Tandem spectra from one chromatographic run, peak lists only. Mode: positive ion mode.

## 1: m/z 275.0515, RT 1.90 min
W up to 10%	167.0441, 202.9656, 217.9962, 219.0146, 219.0555, 230.1585, 248.1511
M 10 to 30%	150.0266, 182.9484
S over 30%	149.0217

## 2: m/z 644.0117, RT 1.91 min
W up to 10%	472.0333, 498.0818, 526.0812, 548.6033, 593.8685, 598.5347, 608.6285
M 10 to 30%	473.5271, 540.9786
S over 30%	644.0093

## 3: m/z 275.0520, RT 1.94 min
W up to 10%	93.0238, 177.0051, 216.9777
M 10 to 30%	150.0259, 164.9835, 182.9965, 219.0296, 238.0709, 258.1362
S over 30%	149.0216

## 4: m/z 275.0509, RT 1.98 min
W up to 10%	202.0850
M 10 to 30%	150.0233, 171.1181, 182.9535, 200.9568, 203.0307, 205.0416, 208.9614, 263.0595
S over 30%	149.0213

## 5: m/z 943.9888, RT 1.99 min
W up to 10%	127.0373, 287.0457, 434.1687, 484.9898, 690.1507, 769.0402, 789.7347, 829.2094, 850.1572
S over 30%	943.9986

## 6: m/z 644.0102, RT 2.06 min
W up to 10%	227.9408, 229.8761, 278.1055, 289.0903, 384.1124, 426.9793
M 10 to 30%	161.0682, 245.0240, 476.0133
S over 30%	644.0128

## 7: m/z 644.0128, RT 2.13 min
M 10 to 30%	356.0298, 384.0050, 419.9672, 472.3364, 476.0188, 503.9628, 530.6391, 561.5975, 606.9761
S over 30%	644.0143

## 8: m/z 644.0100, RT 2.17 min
W up to 10%	180.1201, 214.0541, 217.0748, 319.0791, 421.0199, 503.0208, 556.0605
M 10 to 30%	130.0540, 254.0135
S over 30%	644.0119

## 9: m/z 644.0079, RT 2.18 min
W up to 10%	127.0411, 243.0287, 256.9461, 372.9971, 461.4216, 508.0522, 552.9594, 588.1068, 617.8716
S over 30%	644.0132

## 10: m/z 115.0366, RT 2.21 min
M 10 to 30%	112.5256
S over 30%	115.0376

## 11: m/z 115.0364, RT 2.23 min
W up to 10%	86.0114, 88.0189, 105.0289
S over 30%	115.0371

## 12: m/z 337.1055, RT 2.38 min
W up to 10%	226.9373, 239.0545, 249.0625, 289.0105, 308.0016, 317.0881
M 10 to 30%	98.9915, 218.9944, 263.0111
S over 30%	337.1094

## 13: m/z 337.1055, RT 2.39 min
W up to 10%	263.0450, 317.0734
M 10 to 30%	149.0146, 151.0990, 195.0341, 200.0906, 221.0208, 281.0077, 289.9994
S over 30%	337.1052

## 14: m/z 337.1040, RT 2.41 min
W up to 10%	197.1254, 244.9513
M 10 to 30%	177.0039, 240.0662, 289.1831, 297.9958, 301.0023, 303.0437, 306.0591
S over 30%	337.1050

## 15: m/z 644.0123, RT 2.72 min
W up to 10%	224.9625, 270.1081, 287.1413, 321.0299, 347.0780, 413.9737, 540.5281, 561.9785
M 10 to 30%	301.0661
S over 30%	644.0126

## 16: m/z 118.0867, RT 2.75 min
M 10 to 30%	112.5260
S over 30%	118.0872

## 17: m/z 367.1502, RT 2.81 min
M 10 to 30%	132.0827, 159.0978, 202.0752, 258.1137, 332.1068, 365.1308
S over 30%	188.0716, 229.0985, 349.1408, 367.1544

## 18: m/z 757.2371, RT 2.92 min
M 10 to 30%	145.0509, 193.0499, 253.0725, 325.1117, 434.1528, 452.1512, 455.1353
S over 30%	127.0387, 271.0812, 433.1318

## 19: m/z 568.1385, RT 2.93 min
M 10 to 30%	130.0491, 241.0688, 243.0480, 367.1545, 550.0490, 551.1288, 552.1286
S over 30%	177.0323, 421.0872, 550.1266

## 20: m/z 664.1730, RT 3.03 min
W up to 10%	177.0320, 184.0967, 438.1575, 455.1173, 567.1973
M 10 to 30%	293.0999, 343.1063, 437.1547
S over 30%	566.1932, 664.1697

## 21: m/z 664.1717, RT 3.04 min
W up to 10%	159.0631, 231.0481, 259.1145
M 10 to 30%	177.0340, 293.1018, 437.1521, 455.1263, 567.1967
S over 30%	566.1994, 664.1725

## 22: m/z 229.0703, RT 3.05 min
W up to 10%	131.0648, 172.0576, 176.0143, 184.0451, 199.0437, 205.9744, 219.0224
M 10 to 30%	134.0601, 182.0782
S over 30%	229.0685

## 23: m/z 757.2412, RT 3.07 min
W up to 10%	127.0395, 145.0523, 165.0571, 225.0749
M 10 to 30%	235.0623, 243.0870, 253.0710, 272.0835, 325.1144
S over 30%	271.0836

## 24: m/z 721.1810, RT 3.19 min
M 10 to 30%	127.0410, 131.9943, 192.0661, 211.0227, 235.0240, 289.0836, 704.1760
S over 30%	231.0461, 703.1758, 721.1816

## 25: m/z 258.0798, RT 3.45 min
M 10 to 30%	87.0270, 104.0583, 126.0536, 140.0396, 167.0283, 214.9768, 230.0647
S over 30%	133.0327, 242.0585, 258.0823

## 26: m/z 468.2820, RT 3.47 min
M 10 to 30%	169.1358, 175.1142, 197.1267, 306.0995, 348.0676, 370.2135, 466.1849
S over 30%	272.1606, 369.2157, 468.2853

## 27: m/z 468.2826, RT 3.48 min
M 10 to 30%	136.0624, 175.1068, 180.0890, 229.0777, 272.1614, 466.1815
S over 30%	169.1336, 197.1282, 369.2126, 468.2836

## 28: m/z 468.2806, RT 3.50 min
W up to 10%	127.0392, 198.1300
M 10 to 30%	136.0653, 169.1319, 197.1315, 272.1633, 370.2156, 466.1992
S over 30%	369.2118, 468.2849

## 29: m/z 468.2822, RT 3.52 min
M 10 to 30%	136.0622, 198.1315, 225.8581, 272.1566, 393.1575, 414.0867, 461.1023
S over 30%	197.1303, 369.2175, 468.2805

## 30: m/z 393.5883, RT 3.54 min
W up to 10%	136.0401, 172.0884, 178.0706, 198.0988, 216.0774, 298.1234
M 10 to 30%	127.0416, 243.0868
S over 30%	136.0619, 348.0684

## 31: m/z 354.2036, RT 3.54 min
W up to 10%	233.0805
M 10 to 30%	148.1110, 229.1024, 248.1171, 249.1200, 308.9449, 336.1970, 337.1991, 345.0944
S over 30%	354.2027

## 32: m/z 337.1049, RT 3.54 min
M 10 to 30%	91.0446, 173.0090, 182.9915, 205.0382, 210.0986, 276.1371, 303.0473
S over 30%	127.0387, 173.0820, 337.1036

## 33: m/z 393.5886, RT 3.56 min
W up to 10%	137.0530, 178.0725, 232.0798, 243.0850, 341.1275, 342.1263, 359.1333
M 10 to 30%	127.0389
S over 30%	136.0620, 348.0719

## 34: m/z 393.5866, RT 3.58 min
M 10 to 30%	160.1029, 243.0442, 243.0884, 245.0888, 371.1006, 391.1627, 391.2079
S over 30%	127.0371, 136.0624, 348.0712

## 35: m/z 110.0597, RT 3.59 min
M 10 to 30%	82.9954, 87.0051, 96.0028
S over 30%	110.0575

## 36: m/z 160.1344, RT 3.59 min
W up to 10%	94.0466, 113.9640, 142.0862
M 10 to 30%	107.9976, 113.0209, 139.9897
S over 30%	86.0983, 114.0907, 160.1350

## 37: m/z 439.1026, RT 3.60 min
M 10 to 30%	126.0518, 243.0878, 275.1315, 420.2026, 421.0979, 434.2605, 437.1028, 437.2011
S over 30%	274.1059, 439.1006

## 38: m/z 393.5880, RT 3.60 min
W up to 10%	88.0328, 184.0939, 191.0786, 231.0836, 391.6846
M 10 to 30%	269.1170, 364.0771
S over 30%	127.0391, 136.0627, 348.0699

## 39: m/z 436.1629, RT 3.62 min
M 10 to 30%	126.0543, 243.0895, 244.0930, 275.1088, 308.0915, 396.1018, 421.0815, 434.0978
S over 30%	274.1090, 436.1663

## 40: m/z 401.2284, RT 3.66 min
M 10 to 30%	87.0524, 129.1024, 175.0439, 195.0745, 378.2340, 396.0654, 399.1620, 399.2510
S over 30%	247.1118, 401.2281

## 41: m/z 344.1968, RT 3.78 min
W up to 10%	245.1091
M 10 to 30%	110.0547, 134.0691, 165.8917, 215.0941, 241.0796, 280.0526, 322.1406, 342.1713
S over 30%	344.1986

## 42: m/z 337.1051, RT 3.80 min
M 10 to 30%	83.0471, 127.0392, 162.0789, 199.0347, 262.9020, 299.0978, 305.1228, 314.1420, 319.0506
S over 30%	337.1034

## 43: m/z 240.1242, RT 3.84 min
W up to 10%	133.0750, 195.0760
M 10 to 30%	126.0516, 153.0595, 200.0277, 218.0574, 218.0990, 224.0942, 231.0382
S over 30%	240.1275

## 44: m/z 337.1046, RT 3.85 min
M 10 to 30%	143.1225, 148.0826, 261.1079, 265.1129, 270.1622, 272.0113, 292.1220, 306.1633, 335.1443
S over 30%	337.1028

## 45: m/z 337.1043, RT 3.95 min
M 10 to 30%	137.1056, 150.0938, 151.0083, 164.0699, 187.9907, 194.1234, 249.0784, 284.1392, 305.7984
S over 30%	337.1045

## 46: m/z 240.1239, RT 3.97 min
W up to 10%	128.0518, 133.0206, 157.0647, 170.0524, 174.9669, 207.0534, 223.1724, 231.1459
M 10 to 30%	126.0507
S over 30%	240.1257

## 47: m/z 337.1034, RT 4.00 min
M 10 to 30%	149.0079, 202.0535, 220.0633, 221.0632, 238.0768, 276.0686, 282.0681, 301.0468, 335.1257
S over 30%	337.1028

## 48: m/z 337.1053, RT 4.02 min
M 10 to 30%	89.0615, 110.0763, 111.0564, 120.0794, 220.0592, 245.0491, 251.0634, 282.0334, 335.1305
S over 30%	337.1053

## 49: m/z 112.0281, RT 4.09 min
W up to 10%	75.0081, 84.0133, 90.0154, 103.0235
M 10 to 30%	93.0202
S over 30%	112.0283

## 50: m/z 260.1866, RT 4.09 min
M 10 to 30%	85.0273, 149.0149, 186.9862, 202.1261, 235.0462
S over 30%	131.0035, 167.0231, 184.9871, 223.0492, 260.1904

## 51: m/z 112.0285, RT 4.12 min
M 10 to 30%	84.0805
S over 30%	112.0288

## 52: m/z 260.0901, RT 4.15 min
M 10 to 30%	143.0576, 167.0207, 184.9878, 203.0019, 212.1286, 236.0437, 242.0885
S over 30%	149.0117, 223.0474, 260.0892

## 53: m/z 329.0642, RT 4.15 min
W up to 10%	120.0810, 146.0623, 169.0952, 177.0628, 212.0093, 234.0927, 235.0517, 253.0768
M 10 to 30%	149.0580
S over 30%	329.0640

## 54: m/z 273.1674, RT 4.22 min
W up to 10%	83.0222, 85.0260, 93.0567, 103.0532, 112.0227, 184.0156, 228.0981, 231.1013
M 10 to 30%	240.0713
S over 30%	273.1670

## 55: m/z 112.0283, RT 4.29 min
W up to 10%	88.0063, 99.0053, 99.0201, 103.0223, 106.0112, 107.0112
M 10 to 30%	84.0131, 93.0198
S over 30%	112.0284

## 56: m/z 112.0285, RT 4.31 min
W up to 10%	82.9786, 99.0187, 101.0116, 103.0131
M 10 to 30%	84.0145
S over 30%	93.0197, 112.0276

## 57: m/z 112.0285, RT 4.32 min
W up to 10%	78.9659, 84.0101, 84.0707, 88.0227, 93.0699, 100.0342, 106.0143
M 10 to 30%	93.0203
S over 30%	99.0199, 112.0283

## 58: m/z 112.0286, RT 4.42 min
W up to 10%	90.0129, 94.0193, 100.0303, 103.0254, 106.0889
M 10 to 30%	93.0206, 99.0209
S over 30%	112.0284

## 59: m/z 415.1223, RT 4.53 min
M 10 to 30%	137.0681, 165.0607, 179.0699, 235.0203, 238.0678, 405.1624
S over 30%	205.0494, 207.0657, 235.0614, 397.1200

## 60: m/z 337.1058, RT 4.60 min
W up to 10%	111.0045, 151.0954, 171.0495, 210.1498, 283.0357, 299.0337, 320.8120
M 10 to 30%	289.0932, 331.1695
S over 30%	337.1092

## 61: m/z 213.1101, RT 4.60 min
M 10 to 30%	149.1286, 207.9864
S over 30%	213.1084

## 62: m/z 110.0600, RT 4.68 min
M 10 to 30%	86.0069, 95.0103, 95.8756, 97.0300
S over 30%	87.0003, 99.9471, 110.0626

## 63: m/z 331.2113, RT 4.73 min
W up to 10%	157.1312, 166.9688, 271.7341, 286.8188, 295.1042, 329.0633, 329.1569
M 10 to 30%	149.0611, 329.1925
S over 30%	331.2095

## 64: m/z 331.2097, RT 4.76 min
W up to 10%	159.0931, 195.9935, 277.0245, 303.0868, 312.0849, 329.1516
M 10 to 30%	329.1112, 329.1878
S over 30%	149.0620, 331.2087

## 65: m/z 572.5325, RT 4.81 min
M 10 to 30%	130.9984, 354.1600, 472.5459, 481.0218, 526.5930, 527.0112, 566.3016, 569.0688, 570.2574
S over 30%	526.5078

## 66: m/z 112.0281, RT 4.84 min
W up to 10%	97.0078, 99.9776, 107.0130
M 10 to 30%	84.0157, 88.0228, 100.0305
S over 30%	93.0189, 99.0184, 112.0282

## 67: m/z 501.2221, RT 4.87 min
W up to 10%	145.0801, 171.0857, 177.0406, 195.1268, 222.1188, 226.0396, 418.0762
M 10 to 30%	263.1091, 388.0908
S over 30%	262.1040

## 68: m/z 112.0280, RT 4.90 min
W up to 10%	84.0160, 88.0044, 88.0211, 90.0151, 92.8635, 101.0150, 106.0231
M 10 to 30%	93.0179, 99.0202
S over 30%	112.0272

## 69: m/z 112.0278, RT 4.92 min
W up to 10%	81.0126, 83.9895, 90.9468, 97.0251, 103.0259
M 10 to 30%	84.0155, 97.0103, 99.0199
S over 30%	93.0206, 112.0284

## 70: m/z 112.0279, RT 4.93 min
W up to 10%	88.0229, 88.1125, 90.0156, 93.0911, 102.0251, 106.0135
M 10 to 30%	99.0215, 109.0153
S over 30%	93.0187, 112.0288

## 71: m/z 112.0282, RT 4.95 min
W up to 10%	82.9819
M 10 to 30%	90.0189, 93.0199, 97.0103
S over 30%	84.0130, 99.0203, 112.0284

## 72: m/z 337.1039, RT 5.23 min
W up to 10%	123.0529, 129.0551, 163.9659, 167.0889, 178.1153, 323.1482
M 10 to 30%	147.0518, 210.1551, 319.2842
S over 30%	337.1055

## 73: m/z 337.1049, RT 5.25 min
W up to 10%	150.0379, 151.9202, 168.0748, 210.0567, 278.1172, 284.0163, 303.1382, 335.2273
M 10 to 30%	321.1641
S over 30%	337.1040

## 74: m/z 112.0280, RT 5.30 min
W up to 10%	84.0104, 88.0223, 90.0156, 103.0232
M 10 to 30%	75.0417, 97.0118, 99.0219, 101.0320
S over 30%	93.0180, 112.0286

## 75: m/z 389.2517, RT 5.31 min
W up to 10%	123.0588, 132.9642, 266.9414, 323.1409, 342.1089, 349.1518, 353.2409, 387.1956
M 10 to 30%	387.2413
S over 30%	389.2529

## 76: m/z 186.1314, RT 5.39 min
M 10 to 30%	107.0552, 121.0353, 139.0963, 146.0889, 164.0643, 164.1174, 173.0394
S over 30%	163.1147, 181.1268, 186.1322

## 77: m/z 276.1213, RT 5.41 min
W up to 10%	152.9981, 255.0213
M 10 to 30%	149.0102, 168.0260, 201.0198, 202.0074, 246.1133, 255.1308, 257.1198
S over 30%	276.1212

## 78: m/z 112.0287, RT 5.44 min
W up to 10%	84.0153, 90.0154, 98.0091, 99.0212, 106.0289
S over 30%	93.0202, 112.0277

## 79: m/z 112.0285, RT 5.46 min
W up to 10%	75.0078, 88.0058, 88.0218, 90.0172, 106.0277, 110.0167
M 10 to 30%	93.0166, 99.0212, 103.0232
S over 30%	112.0292

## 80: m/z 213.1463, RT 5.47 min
W up to 10%	149.9426, 173.9018, 182.1119, 190.9816
M 10 to 30%	100.0786, 142.0235, 145.0807, 167.0576, 195.1189
S over 30%	213.1501

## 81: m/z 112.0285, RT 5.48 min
W up to 10%	79.0169, 88.0233, 88.9508, 98.0085, 99.0190
M 10 to 30%	84.0167
S over 30%	93.0202, 112.0268

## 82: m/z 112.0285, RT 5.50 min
W up to 10%	90.0151, 97.0307, 99.0212, 104.9840
M 10 to 30%	84.0156, 93.0217
S over 30%	112.0288

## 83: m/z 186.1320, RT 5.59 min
W up to 10%	79.0201, 93.0533, 127.0932, 149.0110, 164.1204, 182.1289
M 10 to 30%	145.1020, 181.1253
S over 30%	163.1147, 186.1308

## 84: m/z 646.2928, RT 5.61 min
W up to 10%	500.2233, 518.2247, 554.1750, 556.2498, 573.2531, 646.2971
M 10 to 30%	536.2336, 555.2521, 572.2590
S over 30%	554.2461

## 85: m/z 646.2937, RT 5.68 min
W up to 10%	500.2141, 518.2282, 519.2270, 572.2575, 573.2642, 646.2932
M 10 to 30%	536.2347, 555.2494, 556.2504
S over 30%	554.2469

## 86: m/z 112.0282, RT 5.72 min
W up to 10%	95.0770
M 10 to 30%	79.9952, 88.0230, 90.9471, 93.0202, 97.0083, 97.0308, 99.0204, 106.0303
S over 30%	112.0286

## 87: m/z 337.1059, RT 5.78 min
W up to 10%	217.0543, 247.0986, 262.9943, 270.1344, 290.1859, 309.9836
M 10 to 30%	115.0342, 178.1306, 199.1461
S over 30%	337.1059

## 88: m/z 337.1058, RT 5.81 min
W up to 10%	130.9988, 154.9960, 196.0514, 209.1570, 212.0219, 238.0247
M 10 to 30%	192.0466, 228.1350, 263.0120
S over 30%	337.1091

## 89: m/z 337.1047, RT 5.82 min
W up to 10%	115.0357, 131.0010, 149.0067, 151.0934, 157.1276, 171.0035, 250.1230, 262.9868, 269.9418
S over 30%	337.1056

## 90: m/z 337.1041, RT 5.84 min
W up to 10%	115.0327, 223.0417, 235.0119, 244.1037, 302.7632, 307.9505
M 10 to 30%	252.1754, 257.1053, 263.0044
S over 30%	337.1026

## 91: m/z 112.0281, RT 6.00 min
W up to 10%	79.0000, 88.0043, 88.0266, 97.0274, 103.0250
M 10 to 30%	84.0126, 93.0183, 99.0217
S over 30%	112.0279

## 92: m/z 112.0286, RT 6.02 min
W up to 10%	75.0093, 80.9488, 83.9952, 88.0079, 99.0040, 102.0237
M 10 to 30%	84.0157
S over 30%	93.0205, 99.0199, 112.0283

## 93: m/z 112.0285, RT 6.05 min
W up to 10%	90.0190, 96.1304, 102.0289
M 10 to 30%	84.0146
S over 30%	93.0224, 112.0284

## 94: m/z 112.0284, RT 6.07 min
W up to 10%	82.9797, 90.0098, 100.0098
M 10 to 30%	84.0163, 93.0193, 99.0187
S over 30%	112.0285

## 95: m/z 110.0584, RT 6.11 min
M 10 to 30%	90.9451, 98.0104, 99.0230, 105.0113
S over 30%	87.0043, 96.0107, 110.0574

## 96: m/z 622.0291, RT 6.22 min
W up to 10%	246.9886, 266.9210, 267.9386, 347.9724, 413.9714, 475.9921, 477.9864, 558.0236
M 10 to 30%	540.0048
S over 30%	622.0304

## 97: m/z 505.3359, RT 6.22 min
W up to 10%	173.1324, 178.1364, 219.1402, 322.0730, 338.9850, 386.3542, 389.2922, 422.6866, 466.2708
S over 30%	505.3348

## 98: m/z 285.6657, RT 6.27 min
M 10 to 30%	206.1178, 215.1055, 242.1371, 260.1474, 262.8780, 263.1458
S over 30%	224.1242, 233.1285, 272.1601, 274.1593

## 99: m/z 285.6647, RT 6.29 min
M 10 to 30%	197.1079, 215.1185, 242.1386, 270.1244
S over 30%	190.0963, 224.1264, 233.1340, 263.1520, 272.1539, 274.1566

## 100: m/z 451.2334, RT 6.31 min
W up to 10%	174.0260, 266.9764, 277.1735, 351.9325, 388.9856, 449.4191
M 10 to 30%	80.0574, 395.1749, 448.4180
S over 30%	451.2341

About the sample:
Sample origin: Mus musculus
Mass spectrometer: maXis
Treatment: poly I:C, Streptococcus
Material: liver
Data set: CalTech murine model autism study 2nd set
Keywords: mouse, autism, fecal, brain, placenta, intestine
